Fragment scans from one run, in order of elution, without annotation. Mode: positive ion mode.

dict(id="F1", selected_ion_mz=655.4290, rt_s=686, mass=[133.0915, 184.0761, 205.2038, 234.1839, 297.1783, 328.1254, 330.1694, 433.2688, 434.3079, 522.2160, 566.3672, 575.8162, 620.9185, 655.4274], RelativeIntensity=[121, 298, 103, 121, 67, 85, 75, 67, 126, 64, 85, 69, 67, 999])

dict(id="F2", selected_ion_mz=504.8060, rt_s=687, mass=[149.0464, 153.0556, 233.1846, 278.1555, 305.0729, 313.1946, 319.2725, 333.1413, 350.2176, 388.8012, 403.9176, 422.4404, 461.1764, 464.2069], RelativeIntensity=[244, 290, 395, 267, 279, 465, 255, 999, 290, 244, 314, 778, 325, 383])

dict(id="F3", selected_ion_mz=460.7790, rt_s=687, mass=[105.0659, 147.0054, 153.9704, 204.1306, 223.1383, 243.1401, 243.9601, 263.1755, 292.2307, 359.2021, 402.2939, 417.4256, 421.2328, 444.2597], RelativeIntensity=[563, 846, 563, 640, 948, 640, 615, 691, 589, 999, 666, 563, 538, 538])

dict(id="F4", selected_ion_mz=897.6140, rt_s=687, mass=[234.0950, 551.0504, 592.9379, 619.4319, 680.8826, 731.3960, 731.4205, 793.4999, 803.4365, 813.0388, 813.1224, 866.5358, 881.6370, 897.6119], RelativeIntensity=[32, 13, 12, 21, 18, 11, 17, 17, 12, 12, 11, 19, 17, 999])

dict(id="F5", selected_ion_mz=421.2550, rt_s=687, mass=[134.0605, 146.0009, 153.0550, 155.0120, 165.0261, 171.1375, 172.1404, 173.1511, 238.1003, 297.2580, 380.1014, 381.1834, 381.2050, 381.2160], RelativeIntensity=[38, 52, 57, 48, 50, 999, 375, 40, 48, 79, 38, 47, 45, 41])

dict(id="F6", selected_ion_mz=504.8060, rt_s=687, mass=[89.0611, 131.0348, 131.1097, 133.0839, 167.1160, 188.0962, 218.0482, 224.9922, 235.0080, 267.1173, 401.9604, 458.3478, 465.1005, 471.8030], RelativeIntensity=[826, 758, 999, 964, 826, 792, 758, 999, 826, 930, 723, 930, 792, 861])

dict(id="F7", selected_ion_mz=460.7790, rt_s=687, mass=[129.0258, 167.9387, 182.1086, 195.0452, 206.0680, 261.1115, 275.2026, 284.8224, 344.1951, 371.3031, 377.2202, 416.3385, 421.2491, 426.4078], RelativeIntensity=[342, 999, 298, 193, 219, 315, 377, 263, 394, 201, 272, 210, 315, 298])

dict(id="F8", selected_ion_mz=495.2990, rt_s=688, mass=[89.0559, 89.0669, 133.0786, 133.0905, 178.0922, 240.2696, 251.1480, 283.1707, 297.1911, 341.1670, 358.1677, 413.2122, 424.4042, 474.2905], RelativeIntensity=[655, 266, 289, 999, 344, 478, 333, 422, 300, 999, 355, 266, 500, 400])

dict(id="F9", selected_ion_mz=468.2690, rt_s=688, mass=[133.0874, 134.0776, 209.1419, 223.1631, 307.2567, 356.2319, 386.2700, 421.3102, 427.2095, 428.2590, 428.2771, 438.2802, 438.7815, 439.2891], RelativeIntensity=[666, 610, 444, 518, 481, 481, 833, 463, 795, 703, 999, 463, 463, 463])

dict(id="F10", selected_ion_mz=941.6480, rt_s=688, mass=[74.0555, 337.1036, 435.0623, 467.7761, 560.3669, 634.4796, 653.7200, 723.2790, 727.3657, 776.4365, 799.0070, 901.9099, 930.5195, 941.6357], RelativeIntensity=[31, 25, 31, 23, 25, 27, 25, 31, 36, 26, 25, 30, 32, 999])

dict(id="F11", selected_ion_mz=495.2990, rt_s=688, mass=[89.0575, 89.0628, 99.1130, 133.0833, 146.0611, 178.1337, 239.1500, 240.2718, 266.1518, 283.1820, 341.1652, 364.9206, 368.8941, 442.3332], RelativeIntensity=[448, 901, 232, 999, 223, 410, 241, 374, 223, 464, 455, 214, 232, 250])

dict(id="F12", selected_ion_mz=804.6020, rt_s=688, mass=[89.0602, 133.0865, 175.1048, 177.1147, 265.1703, 329.3103, 330.3188, 339.2545, 353.2104, 397.2583, 743.4421, 787.5936, 788.5847, 804.6062], RelativeIntensity=[194, 642, 198, 627, 206, 125, 123, 128, 95, 269, 90, 212, 164, 999])

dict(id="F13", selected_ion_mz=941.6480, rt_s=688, mass=[89.0596, 288.1353, 620.3360, 697.1100, 883.7363, 907.5080, 934.4439, 941.6525], RelativeIntensity=[40, 26, 35, 38, 26, 62, 28, 999])

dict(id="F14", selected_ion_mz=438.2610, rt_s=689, mass=[83.0874, 113.0203, 121.0995, 172.9930, 177.1125, 185.0226, 189.0436, 227.1726, 267.1276, 270.2743, 315.1556, 337.1974, 397.2503, 398.2805], RelativeIntensity=[406, 375, 484, 328, 312, 437, 312, 468, 999, 312, 375, 390, 312, 375])

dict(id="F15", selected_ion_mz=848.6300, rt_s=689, mass=[133.0850, 134.0963, 174.0364, 175.1313, 177.1182, 329.2982, 534.2310, 647.7398, 679.2312, 748.4331, 791.2200, 801.9753, 831.6071, 848.6256], RelativeIntensity=[70, 64, 58, 87, 84, 74, 64, 56, 68, 134, 70, 60, 387, 999])

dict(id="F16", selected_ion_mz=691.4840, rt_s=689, mass=[131.0705, 291.0286, 296.8597, 415.4651, 445.2749, 464.9821, 576.5123, 610.3381, 653.4437, 656.3754, 658.4298, 673.8848, 676.4110, 676.7138], RelativeIntensity=[547, 999, 490, 716, 490, 471, 547, 905, 754, 509, 509, 792, 566, 547])

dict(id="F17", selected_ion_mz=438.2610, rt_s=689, mass=[85.0426, 89.0597, 133.0903, 156.9858, 170.0045, 194.1211, 211.0938, 221.0580, 229.1273, 289.1326, 323.1764, 349.6699, 391.2863, 397.2567], RelativeIntensity=[372, 339, 372, 660, 423, 423, 542, 339, 999, 474, 372, 575, 389, 440])

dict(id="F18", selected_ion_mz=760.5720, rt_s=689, mass=[89.0567, 89.0620, 133.0868, 133.0941, 177.1149, 221.1336, 285.2816, 329.3210, 511.2759, 545.2686, 743.5585, 744.5369, 744.5624, 760.5789], RelativeIntensity=[113, 354, 421, 237, 392, 157, 196, 167, 77, 113, 588, 124, 77, 999])

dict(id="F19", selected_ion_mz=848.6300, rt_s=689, mass=[133.0887, 177.1092, 221.1360, 265.1546, 329.3024, 353.2324, 441.2775, 462.3852, 718.8377, 781.0148, 831.6070, 832.5961, 832.6238, 848.6357], RelativeIntensity=[108, 207, 108, 117, 169, 124, 100, 86, 91, 80, 351, 108, 192, 999])

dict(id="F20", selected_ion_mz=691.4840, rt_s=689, mass=[264.1003, 357.2093, 363.1635, 376.2526, 387.7893, 417.7494, 449.3535, 459.4641, 490.1843, 525.8483, 633.4578, 662.3920, 670.1447, 675.3875], RelativeIntensity=[999, 470, 607, 411, 627, 451, 470, 588, 725, 764, 999, 490, 490, 470])

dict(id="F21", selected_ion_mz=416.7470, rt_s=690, mass=[148.1250, 219.1460, 238.9570, 241.1945, 255.0592, 269.1837, 287.1610, 291.1280, 293.8001, 308.0671, 314.2463, 325.2036, 377.2112, 389.2870], RelativeIntensity=[545, 726, 477, 636, 500, 636, 999, 749, 568, 568, 500, 636, 477, 545])

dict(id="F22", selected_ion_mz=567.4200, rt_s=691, mass=[71.0962, 89.0590, 89.0668, 133.0832, 133.0949, 223.1379, 232.9461, 254.1210, 399.2384, 462.9703, 479.4017, 494.9965, 525.3549, 525.8576], RelativeIntensity=[412, 390, 725, 999, 161, 354, 174, 174, 180, 193, 167, 399, 245, 386])

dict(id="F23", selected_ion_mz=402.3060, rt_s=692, mass=[133.1010, 148.0866, 175.0319, 185.1384, 186.1245, 194.1639, 219.1596, 234.1003, 279.2097, 359.3055, 361.2550, 362.2818, 363.2303, 399.1812], RelativeIntensity=[206, 340, 381, 237, 999, 288, 227, 443, 422, 206, 371, 278, 361, 268])

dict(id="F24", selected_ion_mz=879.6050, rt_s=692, mass=[287.0955, 500.3041, 585.2977, 631.0351, 653.9197, 674.3334, 699.1432, 723.5662, 733.3671, 797.4880, 833.3849, 863.8807, 870.9135, 879.6059], RelativeIntensity=[13, 19, 14, 18, 20, 13, 17, 17, 19, 14, 23, 14, 18, 999])

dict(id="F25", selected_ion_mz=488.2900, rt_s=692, mass=[89.0559, 90.9817, 272.9583, 273.1358, 310.0820, 345.1936, 365.1796, 407.2597, 421.1980, 444.2194, 447.3042, 448.2917, 448.3061, 456.2796], RelativeIntensity=[328, 393, 393, 377, 737, 344, 360, 393, 393, 442, 671, 753, 999, 442])

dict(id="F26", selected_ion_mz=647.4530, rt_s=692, mass=[81.0661, 207.1303, 228.0703, 238.1172, 329.1819, 372.7560, 497.2680, 542.2745, 561.1688, 569.3665, 574.8215, 607.3841, 623.4473, 636.3387], RelativeIntensity=[261, 304, 315, 326, 304, 282, 271, 424, 282, 999, 250, 380, 402, 326])

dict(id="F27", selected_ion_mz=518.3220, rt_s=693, mass=[166.1293, 213.1741, 285.0303, 294.8889, 311.2021, 316.0811, 330.1974, 331.2372, 391.2816, 437.2522, 473.3153, 477.3239, 478.3514, 496.3343], RelativeIntensity=[649, 325, 687, 287, 312, 387, 300, 724, 375, 999, 425, 475, 612, 525])

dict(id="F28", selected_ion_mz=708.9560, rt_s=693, mass=[113.1041, 144.0747, 395.7712, 422.1118, 462.7093, 463.7564, 502.0392, 564.3035, 594.3459, 630.2714, 635.4251, 675.4717, 679.2437, 708.9620], RelativeIntensity=[27, 22, 22, 26, 32, 38, 20, 35, 20, 63, 27, 23, 23, 999])

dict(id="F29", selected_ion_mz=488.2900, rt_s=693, mass=[114.8987, 123.9410, 207.0689, 254.1270, 254.2543, 259.1330, 279.2209, 333.1990, 339.9774, 385.2936, 400.9984, 447.3571, 450.3088, 473.1801], RelativeIntensity=[442, 403, 403, 403, 442, 403, 403, 403, 999, 461, 807, 519, 403, 423])

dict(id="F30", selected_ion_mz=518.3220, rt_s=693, mass=[124.0527, 147.9971, 237.1498, 254.2484, 257.0554, 262.1750, 292.2701, 319.2330, 334.9826, 354.3156, 371.3080, 372.1644, 397.1519, 477.3356], RelativeIntensity=[584, 698, 566, 999, 414, 490, 622, 566, 433, 509, 452, 509, 603, 999])

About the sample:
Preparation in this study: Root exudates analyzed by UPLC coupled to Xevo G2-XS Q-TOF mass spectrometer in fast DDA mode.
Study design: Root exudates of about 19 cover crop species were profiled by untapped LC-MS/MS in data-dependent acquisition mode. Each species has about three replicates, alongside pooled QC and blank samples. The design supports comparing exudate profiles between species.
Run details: run type: pooled QC
Study: CoverCrop RootExudates LCMS/MS DDA
Accession: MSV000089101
